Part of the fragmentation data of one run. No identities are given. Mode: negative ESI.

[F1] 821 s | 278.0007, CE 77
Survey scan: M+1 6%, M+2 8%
61.988 = 100, 198.959 = 72, 199.855 = 73, 275.306 = 74

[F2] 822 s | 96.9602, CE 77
42.999 = 3, 78.959 = 100, 79.958 = 18, 96.961 = 73

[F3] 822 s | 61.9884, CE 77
45.994 = 7, 61.988 = 100

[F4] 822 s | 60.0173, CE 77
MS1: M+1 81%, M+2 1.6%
60.017 = 100

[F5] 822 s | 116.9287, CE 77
73.030 = 15, 99.926 = 31, 116.929 = 100

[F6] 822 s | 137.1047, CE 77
68.081 = 9, 94.981 = 14, 99.926 = 22, 137.105 = 100

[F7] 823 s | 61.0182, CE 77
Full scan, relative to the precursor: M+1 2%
61.018 = 100

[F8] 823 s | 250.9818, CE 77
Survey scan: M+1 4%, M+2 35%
56.087 = 93, 131.039 = 100, 211.612 = 100

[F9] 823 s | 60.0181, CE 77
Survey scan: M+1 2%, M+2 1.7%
60.017 = 100

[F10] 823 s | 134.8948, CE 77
45.861 = 2, 66.371 = 2, 82.611 = 2, 97.384 = 2, 99.926 = 13, 134.895 = 100

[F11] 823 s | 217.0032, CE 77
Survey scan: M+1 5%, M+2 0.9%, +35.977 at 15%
59.014 = 100, 88.019 = 5, 174.992 = 27, 217.003 = 11

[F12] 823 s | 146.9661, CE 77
45.994 = 6, 61.988 = 100, 62.890 = 2, 65.080 = 2, 65.971 = 2, 129.019 = 3

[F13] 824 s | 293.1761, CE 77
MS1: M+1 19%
71.014 = 9, 220.148 = 49, 221.155 = 100, 236.106 = 56, 274.882 = 9

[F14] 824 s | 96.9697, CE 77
78.959 = 100, 79.958 = 15, 96.970 = 27

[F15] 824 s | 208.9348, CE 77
66.045 = 90, 82.979 = 100, 98.220 = 93

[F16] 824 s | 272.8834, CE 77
54.032 = 7, 99.926 = 32, 116.929 = 100, 254.872 = 8

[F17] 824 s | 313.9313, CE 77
50.001 = 16, 61.988 = 100, 89.344 = 16, 101.572 = 18, 156.412 = 18, 162.664 = 17, 256.216 = 16

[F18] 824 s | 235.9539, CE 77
55.746 = 54, 59.014 = 100, 64.141 = 48, 82.497 = 45, 97.165 = 51, 99.473 = 57, 133.310 = 44

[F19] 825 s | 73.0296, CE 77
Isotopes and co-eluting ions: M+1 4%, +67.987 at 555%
73.030 = 100

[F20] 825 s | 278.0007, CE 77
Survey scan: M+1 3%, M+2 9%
61.988 = 100, 84.522 = 74, 102.698 = 74, 222.545 = 77

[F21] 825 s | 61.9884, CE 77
45.994 = 7, 61.989 = 100

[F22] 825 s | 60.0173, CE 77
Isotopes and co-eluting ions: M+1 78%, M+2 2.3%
60.017 = 100

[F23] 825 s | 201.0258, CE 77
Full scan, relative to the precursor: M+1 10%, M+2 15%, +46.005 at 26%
59.014 = 100, 67.578 = 5, 83.753 = 4, 87.291 = 4, 96.486 = 4, 123.040 = 4, 157.036 = 5

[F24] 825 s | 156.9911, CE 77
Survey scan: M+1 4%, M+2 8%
41.742 = 8, 59.014 = 100, 87.696 = 8, 99.444 = 10, 127.252 = 8

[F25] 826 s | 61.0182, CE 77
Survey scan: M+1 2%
61.018 = 100

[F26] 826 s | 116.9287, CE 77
59.014 = 3, 73.030 = 17, 92.055 = 3, 99.926 = 35, 116.929 = 100

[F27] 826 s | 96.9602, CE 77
78.959 = 100, 79.958 = 14, 96.961 = 65

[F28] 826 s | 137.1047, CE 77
99.926 = 22, 137.105 = 100

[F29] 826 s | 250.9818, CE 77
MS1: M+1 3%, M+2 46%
69.976 = 100, 74.137 = 81, 74.451 = 96, 133.221 = 91, 163.730 = 85, 217.276 = 82

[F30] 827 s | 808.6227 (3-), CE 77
214.073 = 100, 437.007 = 37, 747.663 = 41, 1151.039 = 47, 2037.398 = 54

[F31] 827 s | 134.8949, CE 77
96.068 = 2, 99.926 = 12, 134.895 = 100

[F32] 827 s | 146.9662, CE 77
42.513 = 2, 45.994 = 3, 51.720 = 2, 61.988 = 100, 62.585 = 3, 69.601 = 2, 129.020 = 3

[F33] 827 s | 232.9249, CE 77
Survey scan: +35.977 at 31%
118.833 = 13, 154.948 = 23, 214.914 = 100, 232.925 = 40

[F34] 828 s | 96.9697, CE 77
74.893 = 3, 76.970 = 5, 78.959 = 100, 79.957 = 19, 96.970 = 35

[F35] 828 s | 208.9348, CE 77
50.008 = 91, 59.047 = 96, 70.066 = 81, 76.912 = 100, 147.164 = 99

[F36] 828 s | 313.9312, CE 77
61.988 = 100, 64.325 = 18, 201.991 = 17

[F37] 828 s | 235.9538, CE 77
59.014 = 100, 74.734 = 40, 126.766 = 38, 131.931 = 40, 157.260 = 43, 192.454 = 48

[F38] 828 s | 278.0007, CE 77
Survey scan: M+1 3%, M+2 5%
76.892 = 90, 81.326 = 72, 84.216 = 79, 93.768 = 76, 128.055 = 88, 128.321 = 100, 179.266 = 85

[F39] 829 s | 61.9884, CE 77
45.994 = 6, 61.988 = 100

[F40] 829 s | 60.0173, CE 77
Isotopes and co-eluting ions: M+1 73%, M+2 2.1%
60.017 = 100

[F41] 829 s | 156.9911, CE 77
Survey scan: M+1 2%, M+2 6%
59.014 = 100

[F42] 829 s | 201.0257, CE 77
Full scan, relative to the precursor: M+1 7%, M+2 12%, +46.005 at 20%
59.014 = 100, 121.088 = 5, 180.208 = 4, 201.026 = 5

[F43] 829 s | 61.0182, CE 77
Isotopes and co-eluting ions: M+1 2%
61.018 = 100

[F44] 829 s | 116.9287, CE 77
73.030 = 13, 99.926 = 33, 116.929 = 100

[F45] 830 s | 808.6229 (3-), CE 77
179.049 = 36, 214.073 = 100, 234.394 = 36, 251.339 = 33

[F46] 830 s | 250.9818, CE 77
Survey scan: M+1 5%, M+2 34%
84.651 = 73, 154.522 = 69, 168.554 = 100

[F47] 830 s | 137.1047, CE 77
74.024 = 18, 91.964 = 12, 95.005 = 12, 99.926 = 27, 119.017 = 19, 137.105 = 100

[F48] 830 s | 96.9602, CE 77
45.929 = 4, 78.959 = 100, 79.958 = 10, 96.961 = 58

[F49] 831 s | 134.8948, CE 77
54.940 = 1, 99.926 = 11, 117.009 = 1, 129.955 = 1, 134.895 = 100

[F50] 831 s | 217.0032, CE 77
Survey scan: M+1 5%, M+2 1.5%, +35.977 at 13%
59.014 = 100, 170.929 = 5, 174.993 = 29, 217.002 = 5

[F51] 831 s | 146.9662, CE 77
45.993 = 4, 61.988 = 100, 85.030 = 4, 125.847 = 3, 129.021 = 7

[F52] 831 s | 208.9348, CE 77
79.305 = 88, 79.507 = 100, 91.674 = 75, 93.827 = 88

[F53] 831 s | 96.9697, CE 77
45.063 = 4, 78.959 = 100, 79.958 = 17, 96.970 = 31

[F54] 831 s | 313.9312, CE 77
61.989 = 100, 135.080 = 29, 137.954 = 26, 184.887 = 25

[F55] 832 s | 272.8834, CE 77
58.808 = 9, 67.794 = 11, 72.254 = 11, 99.926 = 28, 116.929 = 100, 137.181 = 10, 239.511 = 9

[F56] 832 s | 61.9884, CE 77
45.994 = 7, 61.988 = 100

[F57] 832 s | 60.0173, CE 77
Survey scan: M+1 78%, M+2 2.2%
59.014 = 1, 60.017 = 100

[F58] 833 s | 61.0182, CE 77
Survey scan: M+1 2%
60.993 = 1, 61.018 = 100

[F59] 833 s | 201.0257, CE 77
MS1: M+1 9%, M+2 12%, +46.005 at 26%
47.983 = 6, 59.014 = 100, 75.567 = 5, 120.690 = 4, 201.026 = 5

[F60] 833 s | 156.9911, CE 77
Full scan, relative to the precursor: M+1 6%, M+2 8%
47.693 = 9, 57.299 = 8, 59.014 = 100, 78.159 = 9, 102.006 = 8

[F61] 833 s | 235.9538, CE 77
59.014 = 100, 76.942 = 38, 94.059 = 38, 198.157 = 36, 219.187 = 40

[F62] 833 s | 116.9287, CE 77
73.030 = 13, 78.028 = 3, 99.926 = 38, 116.929 = 100

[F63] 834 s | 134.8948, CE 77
56.917 = 1, 99.926 = 9, 117.008 = 2, 134.895 = 100

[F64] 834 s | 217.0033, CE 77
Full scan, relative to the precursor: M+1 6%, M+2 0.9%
59.014 = 100, 104.076 = 5, 133.855 = 5, 174.992 = 30

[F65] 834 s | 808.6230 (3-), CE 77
170.056 = 69, 214.072 = 100, 539.115 = 88, 1983.015 = 94

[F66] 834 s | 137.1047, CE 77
47.990 = 13, 76.970 = 17, 93.034 = 16, 94.981 = 19, 99.926 = 43, 137.105 = 100

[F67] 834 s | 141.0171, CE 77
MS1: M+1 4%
59.014 = 100

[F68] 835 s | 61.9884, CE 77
45.994 = 7, 61.988 = 100

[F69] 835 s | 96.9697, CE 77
78.959 = 100, 79.958 = 12, 96.970 = 33

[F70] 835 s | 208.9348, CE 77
56.932 = 100, 58.741 = 83, 59.806 = 79, 101.646 = 86, 128.485 = 83

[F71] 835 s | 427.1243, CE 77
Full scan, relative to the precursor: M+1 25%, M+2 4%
168.961 = 6, 227.044 = 100, 287.916 = 7, 401.027 = 7, 427.124 = 7

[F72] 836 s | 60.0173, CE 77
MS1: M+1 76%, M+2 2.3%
60.017 = 100

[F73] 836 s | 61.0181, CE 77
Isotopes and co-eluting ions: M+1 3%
61.018 = 100

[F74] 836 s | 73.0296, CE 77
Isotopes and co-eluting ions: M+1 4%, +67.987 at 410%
73.030 = 100

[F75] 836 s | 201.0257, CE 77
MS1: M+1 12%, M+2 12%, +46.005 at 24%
59.014 = 100, 157.036 = 6, 187.800 = 6, 201.026 = 6

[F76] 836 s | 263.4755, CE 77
78.960 = 73, 102.182 = 38, 105.194 = 32, 110.712 = 37, 134.048 = 100

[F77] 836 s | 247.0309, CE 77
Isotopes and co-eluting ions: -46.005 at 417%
51.070 = 49, 77.011 = 93, 96.157 = 61, 96.165 = 62, 124.019 = 100, 203.473 = 66

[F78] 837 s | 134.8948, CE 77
74.089 = 3, 99.926 = 14, 117.009 = 2, 134.895 = 100

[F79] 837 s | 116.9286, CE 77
73.030 = 38, 99.009 = 7, 99.926 = 37, 116.929 = 100

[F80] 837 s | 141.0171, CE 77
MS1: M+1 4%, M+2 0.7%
59.014 = 100

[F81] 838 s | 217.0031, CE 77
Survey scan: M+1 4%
51.306 = 6, 59.014 = 100, 83.454 = 5, 95.276 = 5, 117.384 = 5, 148.230 = 6, 174.993 = 32, 217.003 = 11

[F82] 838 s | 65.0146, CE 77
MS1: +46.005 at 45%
61.230 = 5, 65.015 = 100

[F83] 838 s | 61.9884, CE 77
45.994 = 7, 61.988 = 100

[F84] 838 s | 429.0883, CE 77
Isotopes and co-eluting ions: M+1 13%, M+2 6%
59.079 = 46, 74.025 = 40, 91.981 = 46, 128.036 = 100, 143.047 = 67, 143.987 = 40, 182.095 = 49, 229.042 = 63, 290.117 = 40, 396.771 = 40

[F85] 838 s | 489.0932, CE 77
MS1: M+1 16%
56.993 = 37, 180.815 = 39, 267.046 = 89, 347.082 = 100, 454.742 = 42

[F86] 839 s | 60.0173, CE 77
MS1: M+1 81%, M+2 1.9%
60.017 = 100

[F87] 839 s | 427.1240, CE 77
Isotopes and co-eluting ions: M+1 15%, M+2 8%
118.159 = 4, 189.088 = 5, 199.073 = 5, 227.044 = 100, 427.125 = 7

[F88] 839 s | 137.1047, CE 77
41.068 = 9, 57.977 = 10, 74.024 = 15, 79.044 = 10, 90.968 = 10, 99.926 = 14, 119.017 = 22, 137.105 = 100

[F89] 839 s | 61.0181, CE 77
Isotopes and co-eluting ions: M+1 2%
61.018 = 100

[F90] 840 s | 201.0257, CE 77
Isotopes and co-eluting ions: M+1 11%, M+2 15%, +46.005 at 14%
46.826 = 4, 50.652 = 4, 53.025 = 4, 59.014 = 100, 86.288 = 4, 103.349 = 5, 126.564 = 4

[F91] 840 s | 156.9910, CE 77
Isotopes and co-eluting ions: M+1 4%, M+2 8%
59.014 = 100, 73.140 = 9

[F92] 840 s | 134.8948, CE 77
99.926 = 15, 126.095 = 3, 134.895 = 100

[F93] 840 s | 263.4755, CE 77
58.176 = 30, 58.617 = 32, 78.959 = 88, 81.835 = 27, 97.887 = 31, 134.048 = 100, 155.578 = 25, 256.688 = 33

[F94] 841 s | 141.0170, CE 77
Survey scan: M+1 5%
59.014 = 100

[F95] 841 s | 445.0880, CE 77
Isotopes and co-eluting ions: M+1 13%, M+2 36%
211.015 = 53, 212.991 = 56, 238.023 = 53, 273.002 = 66, 310.157 = 52, 445.087 = 100

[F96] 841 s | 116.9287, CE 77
73.030 = 31, 99.926 = 37, 100.955 = 4, 116.929 = 100

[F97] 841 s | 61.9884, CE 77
45.994 = 7, 61.988 = 100

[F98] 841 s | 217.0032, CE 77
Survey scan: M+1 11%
58.048 = 5, 59.014 = 100, 73.072 = 5, 174.993 = 29, 217.004 = 11

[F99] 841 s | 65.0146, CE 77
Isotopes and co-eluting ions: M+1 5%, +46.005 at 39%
64.007 = 6, 65.015 = 100

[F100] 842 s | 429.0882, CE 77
51.870 = 57, 53.671 = 58, 78.148 = 54, 83.041 = 53, 128.036 = 100, 180.135 = 54

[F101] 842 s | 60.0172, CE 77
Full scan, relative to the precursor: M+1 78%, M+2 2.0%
60.017 = 100

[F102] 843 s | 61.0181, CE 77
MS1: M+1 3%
61.018 = 100

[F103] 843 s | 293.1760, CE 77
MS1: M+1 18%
62.059 = 8, 104.017 = 9, 220.147 = 54, 221.155 = 100, 221.922 = 10, 236.104 = 64

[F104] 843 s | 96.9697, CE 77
78.959 = 100, 79.958 = 9, 96.970 = 29

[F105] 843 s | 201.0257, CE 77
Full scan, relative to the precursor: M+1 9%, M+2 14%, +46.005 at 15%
50.447 = 4, 59.014 = 100, 62.594 = 4, 89.279 = 4, 97.853 = 4, 109.708 = 4, 201.026 = 5

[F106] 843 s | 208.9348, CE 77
58.782 = 96, 68.575 = 97, 80.723 = 98, 85.701 = 92, 147.554 = 95, 165.747 = 92, 205.453 = 100

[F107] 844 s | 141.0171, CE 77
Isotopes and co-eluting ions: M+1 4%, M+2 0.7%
59.014 = 100

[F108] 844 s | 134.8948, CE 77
99.926 = 11, 117.008 = 4, 134.895 = 100

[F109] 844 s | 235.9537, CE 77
59.014 = 100, 95.006 = 46, 152.871 = 43

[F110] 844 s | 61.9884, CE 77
45.994 = 6, 61.988 = 100

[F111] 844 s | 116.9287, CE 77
73.030 = 16, 77.070 = 2, 99.926 = 30, 116.929 = 100

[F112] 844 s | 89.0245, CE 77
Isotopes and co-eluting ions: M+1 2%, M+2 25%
43.019 = 39, 89.025 = 100

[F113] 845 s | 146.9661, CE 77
45.994 = 7, 61.988 = 100, 76.971 = 4, 98.058 = 5, 129.020 = 6

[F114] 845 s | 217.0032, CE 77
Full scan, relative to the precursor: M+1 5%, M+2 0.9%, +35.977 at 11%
58.598 = 4, 59.014 = 100, 71.464 = 5, 102.744 = 4, 103.214 = 4, 106.776 = 5, 161.318 = 4, 174.993 = 27, 217.004 = 9

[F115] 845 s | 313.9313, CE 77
57.652 = 13, 58.268 = 12, 61.989 = 100, 113.840 = 13, 127.266 = 12, 227.974 = 14

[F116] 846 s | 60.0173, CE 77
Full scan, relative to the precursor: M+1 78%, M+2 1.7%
60.017 = 100

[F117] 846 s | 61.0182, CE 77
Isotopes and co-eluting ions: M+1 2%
60.993 = 1, 61.018 = 100

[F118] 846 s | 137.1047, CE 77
74.024 = 10, 85.085 = 10, 89.986 = 10, 99.926 = 16, 109.042 = 12, 119.018 = 17, 137.105 = 100

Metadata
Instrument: Thermo Orbitrap Exploris 240
Sample: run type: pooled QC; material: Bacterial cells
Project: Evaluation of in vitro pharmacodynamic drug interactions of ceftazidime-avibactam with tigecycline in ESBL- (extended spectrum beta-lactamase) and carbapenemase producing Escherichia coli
